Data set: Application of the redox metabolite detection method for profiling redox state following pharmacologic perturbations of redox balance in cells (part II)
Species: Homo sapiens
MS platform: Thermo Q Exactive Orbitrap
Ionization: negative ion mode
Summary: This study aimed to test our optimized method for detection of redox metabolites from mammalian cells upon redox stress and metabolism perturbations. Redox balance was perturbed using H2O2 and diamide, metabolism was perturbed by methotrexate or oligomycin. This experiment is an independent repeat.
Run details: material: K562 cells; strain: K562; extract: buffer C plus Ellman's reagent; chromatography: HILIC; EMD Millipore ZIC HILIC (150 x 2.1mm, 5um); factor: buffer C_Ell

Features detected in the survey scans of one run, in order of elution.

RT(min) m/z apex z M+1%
6.33 430.085 3.8e5 1 24
6.33 364.039 2.2e5 - -
6.33 409.111 1.8e5 1 20
6.33 453.100 1.1e5 - -
6.33 576.985 1.1e5 - -
6.33 581.111 8.2e4 - -
6.33 449.969 6.2e4 - -
6.35 579.001 1.5e5 - -
6.37 117.019 8.0e5 - -
6.37 128.043 6.7e5 - -
6.37 128.073 6.2e5 - -
6.37 176.057 5.9e5 - -
6.37 128.019 5.5e5 - -
6.37 171.139 3.9e5 - -
6.37 181.072 3.5e5 - -
6.37 537.997 2.9e5 1 12
6.37 152.002 2.6e5 - -
6.37 424.069 2.5e5 - -
6.37 408.091 2.0e5 - -
6.37 575.030 1.4e5 - -
6.37 183.993 1.4e5 - -
6.37 283.086 1.3e5 - -
6.37 322.115 1.3e5 - -
6.37 325.041 1.3e5 - -
6.37 349.126 1.2e5 - -
6.37 352.214 1.1e5 - -
6.37 598.973 1.1e5 - -
6.37 366.963 9.1e4 - -
6.37 284.268 8.7e4 - -
6.39 421.227 4.5e5 1 21
6.39 295.034 1.7e5 - -
6.39 390.037 1.5e5 - -
6.40 189.004 1.0e6 - -
6.40 155.010 1.0e6 - -
6.40 452.096 7.9e5 - -
6.40 378.989 7.3e5 1 11
6.40 391.033 7.1e5 - -
6.40 774.959 6.7e5 1 27
6.40 555.004 6.2e5 1 26
6.40 131.010 5.6e5 - -
